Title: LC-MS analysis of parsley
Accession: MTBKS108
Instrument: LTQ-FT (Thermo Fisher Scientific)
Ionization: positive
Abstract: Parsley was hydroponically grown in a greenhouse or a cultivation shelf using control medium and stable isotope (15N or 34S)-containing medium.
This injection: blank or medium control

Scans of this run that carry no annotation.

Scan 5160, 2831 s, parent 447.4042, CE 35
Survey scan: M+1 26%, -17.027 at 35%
170.9016/14
195.1036/17
213.0301/15
313.3103/15
327.6980/13
372.9923/21
427.1644/14
429.3802/100
432.0594/13
438.2138/16

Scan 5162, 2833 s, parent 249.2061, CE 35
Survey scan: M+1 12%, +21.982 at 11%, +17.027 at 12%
100.9263/6
114.9378/31
116.8781/9
173.0222/100
175.1381/7
208.0535/4
231.2022/14

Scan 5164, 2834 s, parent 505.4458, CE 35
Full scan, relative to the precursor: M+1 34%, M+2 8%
255.1498/15
312.9437/100
356.0675/15
413.1645/22
470.4582/15
476.5540/18
477.3708/39
486.2018/36
487.2885/48
496.9975/24

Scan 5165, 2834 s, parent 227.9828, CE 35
186.9531/100
209.1266/6
210.1057/5

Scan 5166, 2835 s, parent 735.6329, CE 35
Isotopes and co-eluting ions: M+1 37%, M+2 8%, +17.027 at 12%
369.2449/56
631.2687/33
654.0664/100
717.4255/83
725.8243/46

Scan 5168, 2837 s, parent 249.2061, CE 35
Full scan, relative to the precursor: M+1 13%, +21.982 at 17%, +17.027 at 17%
101.0048/6
114.8905/33
117.0092/16
172.9026/100
175.1213/5
203.2001/4
208.1160/5
231.1046/16

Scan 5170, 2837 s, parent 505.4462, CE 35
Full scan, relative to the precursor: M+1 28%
253.3192/98
273.3102/100
313.0861/83
425.4112/71
459.7532/62
462.9800/38
467.5036/46
487.2369/95
488.1736/72
492.3830/71

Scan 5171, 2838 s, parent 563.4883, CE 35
298.9449/35
313.0756/74
325.3942/19
370.4132/52
371.1146/29
516.2934/93
533.6364/28
536.1626/43
545.0773/100
546.3355/78

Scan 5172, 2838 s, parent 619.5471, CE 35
369.0367/37
459.0765/46
481.0038/100
511.8203/50
534.5744/62
576.6481/55

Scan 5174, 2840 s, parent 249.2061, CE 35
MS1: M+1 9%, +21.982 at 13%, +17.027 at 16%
101.0197/5
114.8571/29
116.9302/14
158.9209/4
173.0215/100
174.9863/12
205.0559/5
207.9966/4
212.8870/4
231.1214/18

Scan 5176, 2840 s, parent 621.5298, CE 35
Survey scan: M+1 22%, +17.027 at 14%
312.9177/100
349.1349/19
371.0728/32
444.3254/20
453.2965/29
565.9312/25
572.2659/23
580.1862/19
603.5688/14
611.7028/22

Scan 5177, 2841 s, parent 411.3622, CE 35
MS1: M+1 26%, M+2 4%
149.1743/16
163.0992/15
171.0730/18
211.2559/12
227.2274/16
243.2730/15
253.2624/26
351.3407/23
370.3087/18
393.4769/100

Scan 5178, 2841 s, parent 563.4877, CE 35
174.9672/62
290.9751/46
307.0073/46
313.3839/49
494.7419/58
508.7963/62
517.3268/46
545.1927/71
545.8273/93
551.0309/100

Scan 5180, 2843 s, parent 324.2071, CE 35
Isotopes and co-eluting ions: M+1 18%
212.0975/3
268.1589/100

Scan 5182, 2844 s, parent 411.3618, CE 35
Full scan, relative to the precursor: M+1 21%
145.1777/13
157.0678/12
161.0666/6
257.1641/14
285.1883/9
295.2532/10
335.3865/6
370.3806/11
382.8291/10
393.4397/100

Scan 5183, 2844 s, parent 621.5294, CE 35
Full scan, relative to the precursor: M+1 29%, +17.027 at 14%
203.1158/33
433.4215/23
504.9385/37
579.4022/33
585.3568/19
600.4034/38
603.3149/100

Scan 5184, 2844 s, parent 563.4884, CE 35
254.7408/100
301.3425/43
313.0833/84
327.0401/70
371.1580/59
380.8546/48
517.1699/64
531.2999/42
535.4218/79
545.7505/84

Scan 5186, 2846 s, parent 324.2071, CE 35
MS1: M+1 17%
212.1407/4
268.1232/100

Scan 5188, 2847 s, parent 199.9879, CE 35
98.0731/5
158.8913/100
182.0637/4

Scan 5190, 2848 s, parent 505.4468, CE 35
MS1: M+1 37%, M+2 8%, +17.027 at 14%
254.7618/98
282.1376/24
313.1977/100
328.7125/47
347.1086/19
370.9692/30
447.4180/51
481.5646/19
486.9211/25
487.9113/25

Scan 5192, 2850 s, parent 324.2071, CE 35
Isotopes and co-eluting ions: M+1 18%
212.1543/4
268.1495/100

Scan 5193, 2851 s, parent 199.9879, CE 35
107.9990/3
158.9082/100

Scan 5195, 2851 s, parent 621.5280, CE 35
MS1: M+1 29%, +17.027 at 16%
255.2844/38
313.1923/47
579.8701/47
585.4515/35
593.1683/80
598.1323/35
603.0729/100
604.3554/44

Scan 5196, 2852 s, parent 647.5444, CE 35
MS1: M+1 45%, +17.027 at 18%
337.1532/42
579.3920/100
587.4894/42
595.3295/74
603.2464/53
612.0023/46
629.5561/39
630.3895/39

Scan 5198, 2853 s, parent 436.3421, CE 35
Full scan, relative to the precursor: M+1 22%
141.1028/4
228.2857/3
300.2203/4
355.2127/4
390.0949/5
391.1159/100
408.4443/6
418.1464/11
422.4003/4

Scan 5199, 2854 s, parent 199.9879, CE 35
107.9389/3
158.9135/100
181.9180/4

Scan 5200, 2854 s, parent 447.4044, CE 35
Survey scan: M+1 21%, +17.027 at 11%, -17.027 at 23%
142.9388/27
159.0747/26
232.8874/36
297.2144/24
312.9644/64
386.1489/42
393.3468/47
405.0682/38
411.3267/33
429.3957/100

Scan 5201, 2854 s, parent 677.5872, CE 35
287.2224/46
596.3975/82
631.0726/82
668.8439/100

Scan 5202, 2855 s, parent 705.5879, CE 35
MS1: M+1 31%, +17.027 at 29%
278.7388/28
325.3039/23
357.2714/33
499.6961/100
669.9562/25
683.2949/27
686.9962/69

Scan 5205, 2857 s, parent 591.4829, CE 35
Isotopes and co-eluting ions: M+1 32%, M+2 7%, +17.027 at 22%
335.6738/19
414.0253/31
427.8984/46
547.1594/12
571.1982/17
573.5170/100

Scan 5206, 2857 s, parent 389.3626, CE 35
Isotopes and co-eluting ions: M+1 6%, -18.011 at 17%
197.0690/30
255.0276/90
264.2609/18
291.2441/12
313.1677/95
329.0753/13
343.1737/12
348.1015/23
371.0883/100
372.2155/38

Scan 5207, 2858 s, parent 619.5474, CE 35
311.2102/33
351.1406/67
366.0246/54
369.3947/54
454.3586/30
557.1588/49
601.0485/100
608.7728/67

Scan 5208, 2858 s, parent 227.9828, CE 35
186.9597/100
199.1709/5
199.9126/3
209.1380/9
209.9764/6

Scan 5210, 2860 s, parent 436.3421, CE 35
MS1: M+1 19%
315.0498/3
391.1663/100
395.2399/4
400.3733/8
418.2016/10

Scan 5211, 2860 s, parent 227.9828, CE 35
186.9518/100
207.0425/4
209.2458/8
210.1390/7
211.0010/3
218.1629/3

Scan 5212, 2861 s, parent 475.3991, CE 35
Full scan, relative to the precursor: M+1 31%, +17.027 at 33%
255.1827/33
325.2762/35
327.3073/33
341.2396/41
362.2258/31
378.4553/33
416.0991/35
448.3491/33
457.3079/100
458.1263/90

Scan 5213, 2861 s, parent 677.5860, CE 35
311.2359/54
467.3831/54
495.2275/50
535.6615/45
550.7123/50
563.2210/59
614.0725/100
654.9135/55
660.2011/45
663.1283/68

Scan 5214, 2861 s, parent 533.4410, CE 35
295.8154/28
361.6760/19
372.3951/22
383.3876/21
414.7166/21
435.4318/19
502.9520/45
510.8752/100
515.4328/45
525.1206/53

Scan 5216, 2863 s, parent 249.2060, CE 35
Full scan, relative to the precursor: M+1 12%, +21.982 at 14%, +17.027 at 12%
100.9621/4
114.9646/35
116.8872/8
172.9879/100
174.9666/7
193.1353/4
208.0256/4
231.1667/14

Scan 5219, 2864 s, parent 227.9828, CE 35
181.9974/3
186.8889/100
209.1476/12
210.1379/10

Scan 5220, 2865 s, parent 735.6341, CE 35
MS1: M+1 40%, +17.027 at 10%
409.2247/74
615.3195/63
645.0255/68
672.9192/74
704.5615/100

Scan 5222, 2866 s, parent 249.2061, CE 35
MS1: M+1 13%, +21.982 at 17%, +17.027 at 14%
114.9405/35
116.9269/11
173.0049/100
174.9173/7
190.9623/3
207.8680/4
221.0350/3
231.0474/13

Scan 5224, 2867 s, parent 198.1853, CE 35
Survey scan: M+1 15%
68.9834/39
80.9411/43
82.9825/100
92.9604/35
94.8850/37
96.9949/87
107.0146/58
111.0049/33
121.0348/45
128.0761/35

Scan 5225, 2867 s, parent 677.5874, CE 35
236.8465/38
250.8754/37
397.4667/34
525.4293/88
541.3138/100
578.9193/63
596.6732/54
631.3030/57
637.1458/62
654.5151/75

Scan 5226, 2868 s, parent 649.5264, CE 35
236.2817/53
407.9387/53
545.7395/50
551.5726/37
576.6306/50
603.3505/100
616.0389/53
640.0375/57

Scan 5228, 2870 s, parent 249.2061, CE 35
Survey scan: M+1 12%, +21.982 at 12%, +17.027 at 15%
100.9958/6
114.9256/33
116.9508/9
172.9538/100
175.0198/4
207.9775/4
221.2148/6
231.0413/17

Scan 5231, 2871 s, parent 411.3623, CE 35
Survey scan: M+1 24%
157.0007/74
160.9735/100
163.1594/67
173.2216/50
177.1478/63
271.1807/93
299.3018/72
310.3037/76
353.3609/55
383.2820/98

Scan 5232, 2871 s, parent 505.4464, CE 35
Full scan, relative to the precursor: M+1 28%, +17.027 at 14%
232.7781/29
254.8653/41
310.3286/46
313.2830/100
443.0707/20
449.5378/23
464.2404/33
484.1912/54
487.1815/89
490.0716/34

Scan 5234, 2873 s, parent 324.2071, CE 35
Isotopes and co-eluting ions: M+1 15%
268.1313/100

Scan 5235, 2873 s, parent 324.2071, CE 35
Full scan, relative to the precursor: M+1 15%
212.0930/3
268.1513/100
269.1956/42
307.0318/5

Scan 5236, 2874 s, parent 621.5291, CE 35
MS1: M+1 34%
254.9920/35
383.3528/14
505.0807/16
514.3759/35
574.9761/65
584.8624/33
603.2935/100
604.2554/21

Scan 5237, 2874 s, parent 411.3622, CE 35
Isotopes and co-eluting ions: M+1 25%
213.0871/6
225.1611/6
253.3106/15
271.0800/9
323.3611/6
365.7804/11
370.0605/9
383.2385/17
393.3367/100
401.7323/6

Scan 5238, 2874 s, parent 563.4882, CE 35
253.1758/33
255.0829/39
313.1186/73
324.3583/33
371.0862/100
509.7656/36
521.5345/52
539.8172/71
545.3839/80
559.3480/52

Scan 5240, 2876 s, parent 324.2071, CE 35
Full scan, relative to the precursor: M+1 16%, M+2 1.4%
212.1745/4
268.1653/100

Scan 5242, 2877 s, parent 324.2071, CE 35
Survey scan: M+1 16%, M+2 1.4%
212.0877/4
268.1624/100
269.1570/63
307.2709/4

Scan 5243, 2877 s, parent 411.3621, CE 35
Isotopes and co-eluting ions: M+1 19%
157.0188/26
162.9911/16
215.1611/18
243.2871/15
253.2748/27
295.2773/19
353.3474/13
370.0473/25
393.3985/100
394.0695/15

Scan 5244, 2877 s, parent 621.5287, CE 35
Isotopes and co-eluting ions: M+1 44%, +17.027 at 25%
350.9426/23
365.3891/21
410.4473/23
515.1420/25
580.4771/19
590.8586/96
595.2123/100
603.3552/41
604.1425/83
612.5060/21

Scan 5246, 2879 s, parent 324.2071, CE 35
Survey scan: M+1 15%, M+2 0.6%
268.1293/100

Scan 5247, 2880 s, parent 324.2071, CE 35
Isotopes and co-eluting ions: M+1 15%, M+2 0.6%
212.1201/4
268.1540/100
269.2538/57
307.2567/4

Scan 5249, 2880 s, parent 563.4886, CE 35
176.0526/25
254.8767/37
313.1663/100
329.3279/25
346.1180/49
383.1880/25
517.2056/51
530.9612/28
542.6495/62
546.1846/37

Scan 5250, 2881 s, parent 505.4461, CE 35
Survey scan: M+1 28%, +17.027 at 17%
196.9301/24
311.7060/20
313.1274/53
443.0938/39
445.8873/22
460.4427/26
482.8336/30
486.7846/100
488.1501/16
495.3460/45

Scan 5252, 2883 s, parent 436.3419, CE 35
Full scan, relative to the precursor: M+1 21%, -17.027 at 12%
285.8961/4
337.1383/6
391.1239/100
395.1526/7
418.3598/11
419.1749/7
421.1041/6
428.0509/3

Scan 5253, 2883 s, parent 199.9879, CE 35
97.9084/3
158.2077/6
158.8405/100
182.0730/7
183.2350/4

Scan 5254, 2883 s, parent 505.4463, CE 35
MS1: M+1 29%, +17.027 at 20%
255.1370/23
285.3305/17
313.1349/100
349.0250/16
370.8081/16
460.3975/29
462.1562/31
474.2368/16
482.9765/16
487.2546/29

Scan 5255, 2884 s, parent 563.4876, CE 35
175.1698/19
267.0950/16
313.3834/24
324.1308/15
426.1093/19
517.3840/34
521.6589/19
545.0823/100
545.9624/52

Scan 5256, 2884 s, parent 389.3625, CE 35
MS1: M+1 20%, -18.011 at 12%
193.2125/20
196.8045/43
222.9505/17
255.1273/92
285.1163/21
313.2036/100
345.3634/17
353.2452/18
371.1890/83
380.0333/47

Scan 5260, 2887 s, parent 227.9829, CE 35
186.9389/100
191.1601/6
205.2013/4
207.0553/5
209.1761/9
210.1254/6
211.2063/3

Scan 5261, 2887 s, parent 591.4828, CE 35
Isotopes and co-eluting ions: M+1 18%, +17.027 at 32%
309.3745/100
353.4163/10
503.5393/7
570.3700/11
572.8367/15

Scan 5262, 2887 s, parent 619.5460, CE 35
340.8895/48
369.1916/78
427.3023/53
443.3381/69
562.6825/39
575.7783/61
597.5202/100
602.3583/48

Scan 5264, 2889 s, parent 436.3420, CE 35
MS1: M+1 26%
169.0761/3
251.1930/6
276.0494/3
306.9681/3
362.0339/7
391.1938/100
399.6588/5
417.3560/3
418.3592/28
419.4723/5

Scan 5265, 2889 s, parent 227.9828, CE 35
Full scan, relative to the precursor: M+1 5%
186.9629/100
191.1637/3
209.1958/7
210.0988/10

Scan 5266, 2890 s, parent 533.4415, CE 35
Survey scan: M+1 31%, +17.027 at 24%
251.0408/24
341.1157/39
470.7267/32
489.0751/32
505.4650/36
515.3622/100

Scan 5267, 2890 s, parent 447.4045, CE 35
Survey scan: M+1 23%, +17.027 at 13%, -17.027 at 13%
259.1311/15
310.2852/14
313.3028/67
360.7505/18
366.0049/15
397.2185/46
401.2908/21
409.6763/53
419.0481/13
429.3884/100

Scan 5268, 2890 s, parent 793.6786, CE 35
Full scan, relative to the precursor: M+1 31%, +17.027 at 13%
311.2330/30
563.1033/58
690.4025/47
693.6282/30
726.3848/92
747.9254/100
781.2549/42

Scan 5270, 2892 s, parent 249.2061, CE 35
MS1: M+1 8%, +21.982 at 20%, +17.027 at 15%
100.9206/6
114.9437/33
116.9780/8
173.0173/100
174.9892/8
193.0453/7
203.1366/5
231.0380/15

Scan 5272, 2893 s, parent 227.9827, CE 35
186.9301/100
191.1665/4
209.1721/4
210.2107/5

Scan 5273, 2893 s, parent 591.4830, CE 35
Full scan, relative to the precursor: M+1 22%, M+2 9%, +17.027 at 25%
283.3160/58
351.7200/89
437.7621/79
493.4185/47
532.3792/47
550.7072/52
572.4166/100

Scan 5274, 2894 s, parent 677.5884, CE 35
309.2355/47
311.1865/53
427.3417/68
579.2830/52
585.1712/53
631.3710/100
633.6699/79
658.3966/79
659.0851/68

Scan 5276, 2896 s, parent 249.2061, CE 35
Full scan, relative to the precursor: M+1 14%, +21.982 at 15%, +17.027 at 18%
100.9709/5
114.9537/31
116.9803/13
173.0742/100
175.0640/13
193.1721/5
208.0305/3
231.0647/13

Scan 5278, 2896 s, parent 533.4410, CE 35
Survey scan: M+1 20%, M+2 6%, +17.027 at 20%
242.1445/26
341.1574/97
406.0084/33
441.0249/35
477.6635/26
484.0811/18
504.9131/28
512.0300/26
515.4429/100
516.3022/21

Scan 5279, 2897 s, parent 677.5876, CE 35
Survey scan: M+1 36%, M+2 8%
290.9520/45
311.2499/100
369.3801/32
395.4421/53
566.1651/42
659.3280/32
660.3280/40

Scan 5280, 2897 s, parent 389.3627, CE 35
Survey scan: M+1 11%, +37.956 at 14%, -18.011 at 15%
197.0659/30
255.1285/100
313.1204/79
327.2883/21
345.3756/21
365.9771/22
366.7023/30
369.2229/22
370.9502/56
372.4001/42

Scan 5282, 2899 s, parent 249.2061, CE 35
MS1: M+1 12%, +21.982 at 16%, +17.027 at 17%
100.9089/6
114.8752/26
116.9460/12
173.0246/100
175.0175/9
203.0777/6
207.9962/8
231.1739/18

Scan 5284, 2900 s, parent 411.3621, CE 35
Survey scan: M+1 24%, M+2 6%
157.0980/13
177.1928/6
203.0598/5
205.2602/8
285.0542/7
310.2197/8
369.3572/10
383.1163/6
393.3958/100
401.8586/7

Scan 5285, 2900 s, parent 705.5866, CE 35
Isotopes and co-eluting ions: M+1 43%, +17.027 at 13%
283.1407/31
304.9579/56
537.4238/44
633.6236/56
657.1721/67
663.7415/47
687.4173/75
692.5404/100

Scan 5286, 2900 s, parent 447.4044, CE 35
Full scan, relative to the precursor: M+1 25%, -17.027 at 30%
212.8260/19
254.8089/100
313.0339/81
375.0745/33
384.0722/19
415.2783/41
419.8742/30
429.2898/91
430.2255/24
442.9175/24

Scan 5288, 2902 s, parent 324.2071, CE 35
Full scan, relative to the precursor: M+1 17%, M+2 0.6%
212.1183/3
268.1369/100

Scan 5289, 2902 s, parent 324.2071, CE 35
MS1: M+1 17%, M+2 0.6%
212.1482/3
268.1635/100
269.2098/51
307.1939/5

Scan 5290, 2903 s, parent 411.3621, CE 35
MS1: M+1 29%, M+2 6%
157.0021/23
197.1786/9
213.1246/10
295.3561/12
313.3124/10
337.1444/10
361.7500/14
368.8766/12
370.0452/14
393.3743/100

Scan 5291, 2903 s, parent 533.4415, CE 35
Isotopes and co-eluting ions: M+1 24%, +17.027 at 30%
282.3527/24
341.1982/22
375.4401/38
415.2473/24
421.2342/29
457.0297/43
487.3474/33
488.5563/29
515.1065/40
515.7376/100

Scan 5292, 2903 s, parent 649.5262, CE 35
321.3348/100
474.4964/19
488.4349/18
518.0621/21
551.3190/23
553.8221/41
608.5823/23
621.2322/37
631.2712/35
632.1502/37

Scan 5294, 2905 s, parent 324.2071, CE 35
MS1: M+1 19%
268.1305/100

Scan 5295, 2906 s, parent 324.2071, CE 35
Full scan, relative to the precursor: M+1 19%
268.1197/100
269.1643/57
307.2054/5

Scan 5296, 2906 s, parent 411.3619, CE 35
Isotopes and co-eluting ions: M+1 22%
183.0093/10
196.9812/8
213.2492/9
233.1100/12
352.0543/9
369.8869/26
392.6699/11
393.3913/100
394.3173/16
395.8710/8

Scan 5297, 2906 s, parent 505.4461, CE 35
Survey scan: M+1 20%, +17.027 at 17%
255.2333/48
295.9829/30
313.0690/87
371.2910/32
404.3610/33
451.8437/30
459.3231/28
487.3459/100
488.3292/28
491.0022/28

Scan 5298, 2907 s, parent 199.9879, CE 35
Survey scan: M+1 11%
158.8304/100
182.0509/5

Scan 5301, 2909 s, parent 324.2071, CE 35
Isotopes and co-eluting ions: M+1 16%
212.1143/3
268.1703/100
269.2286/44
307.2548/3

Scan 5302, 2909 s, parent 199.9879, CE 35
158.9557/100
182.0566/5

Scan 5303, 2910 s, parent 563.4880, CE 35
221.1615/45
285.0976/49
313.3786/44
327.3588/37
518.0087/42
521.8788/56
530.3521/37
543.7305/45
545.6664/100
554.1808/35

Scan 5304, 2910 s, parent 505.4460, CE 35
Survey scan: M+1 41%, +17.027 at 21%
183.8517/25
212.8964/42
254.9192/40
313.0760/100
371.1252/40
434.1168/13
461.1256/19
463.8752/15
470.3573/27
478.6981/65

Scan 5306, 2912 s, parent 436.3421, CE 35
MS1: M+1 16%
149.0291/5
296.2426/4
391.0491/100
399.0288/3
418.2261/14
419.2585/12
424.4073/5
426.8563/4

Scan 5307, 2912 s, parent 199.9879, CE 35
158.8477/100
182.0050/7

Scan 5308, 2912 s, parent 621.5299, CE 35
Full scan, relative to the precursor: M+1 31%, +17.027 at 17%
309.1478/33
321.3018/22
370.8786/100
559.4595/57
561.3237/35
585.2578/65
603.0407/81
604.0007/53
611.4163/39
613.4990/32

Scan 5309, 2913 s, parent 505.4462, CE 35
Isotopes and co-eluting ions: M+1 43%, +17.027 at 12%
254.2509/18
255.1221/52
301.3533/33
313.2809/100
389.3820/36
459.7394/31
477.2380/23
477.9543/57
485.5489/21
487.3570/82

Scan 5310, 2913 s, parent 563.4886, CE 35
196.9896/29
212.8534/24
322.1469/28
371.2406/19
491.6933/19
504.8179/29
517.2046/81
545.2533/100
554.1340/19
561.2332/19

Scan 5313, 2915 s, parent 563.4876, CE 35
176.2002/17
367.1085/19
370.1597/22
371.1501/46
505.1328/16
522.1500/29
535.0416/25
542.4731/18
545.3505/100
553.9013/31

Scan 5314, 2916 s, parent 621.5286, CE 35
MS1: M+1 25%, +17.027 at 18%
239.0219/38
255.2252/72
313.1079/38
370.8165/41
519.5459/44
586.3960/72
587.2283/66
592.6763/50
594.2370/44
602.7396/100

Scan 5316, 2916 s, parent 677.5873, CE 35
233.2893/52
369.1613/100
426.8397/52
491.1929/40
545.6719/43
550.1024/36
579.3822/42
628.9643/43
631.3940/33
659.3484/97

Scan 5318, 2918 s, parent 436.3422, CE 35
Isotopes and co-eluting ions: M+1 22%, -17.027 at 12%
148.9156/4
151.0498/5
337.0747/6
391.1333/100
394.6728/7
400.1651/6
415.4631/5
418.1805/26
419.0116/9
427.1819/5

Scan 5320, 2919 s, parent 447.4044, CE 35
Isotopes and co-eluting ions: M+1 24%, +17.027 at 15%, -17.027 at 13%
255.1439/100
296.2753/36
345.1512/23
373.0319/26
373.8380/46
406.2783/25
415.3705/32
417.9736/23
429.4440/74
430.0944/25

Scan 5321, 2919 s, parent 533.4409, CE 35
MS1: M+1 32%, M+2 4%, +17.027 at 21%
282.9291/65
341.3269/100
417.3010/55
456.8715/60
466.0682/50
468.5558/65
471.6884/30
510.6120/75
515.4645/70

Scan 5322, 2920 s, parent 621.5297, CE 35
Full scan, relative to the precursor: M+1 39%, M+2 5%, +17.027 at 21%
255.0786/54
313.2022/100
348.9861/46
463.4775/26
530.9845/45
574.4728/28
592.7335/28
603.0073/54
604.6735/44
612.7602/40

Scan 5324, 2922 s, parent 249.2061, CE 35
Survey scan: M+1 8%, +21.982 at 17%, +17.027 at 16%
100.9497/6
114.8938/33
117.0092/13
172.9940/100
174.9865/6
193.0901/7
203.0386/3
207.8959/6
221.0175/4
231.1078/16

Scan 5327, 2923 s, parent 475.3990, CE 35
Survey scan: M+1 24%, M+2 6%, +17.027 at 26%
260.8396/26
319.9191/18
341.0855/22
415.4392/28
429.2572/32
439.0530/24
453.0646/53
457.1402/100
461.1965/40

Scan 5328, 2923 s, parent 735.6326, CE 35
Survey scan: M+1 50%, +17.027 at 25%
426.9271/45
549.8519/78
623.9556/55
700.0793/52
715.3126/70
717.8823/100
721.9373/81
725.9563/71

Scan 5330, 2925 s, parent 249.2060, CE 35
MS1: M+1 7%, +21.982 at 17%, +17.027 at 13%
100.9084/7
114.9005/35
116.9970/13
173.0038/100
174.8671/3
221.0691/4
231.1262/20

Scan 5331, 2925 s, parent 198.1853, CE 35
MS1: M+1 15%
68.9349/38
78.8874/25
80.9448/39
82.8937/83
93.0027/33
94.9544/37
97.0187/100
106.9881/56
121.0206/53
180.1429/27

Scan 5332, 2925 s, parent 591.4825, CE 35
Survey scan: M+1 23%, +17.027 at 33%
265.1494/38
459.8566/38
471.0339/65
495.0662/69
523.4293/62
528.9576/50
572.9816/96
573.6437/28
579.8019/100
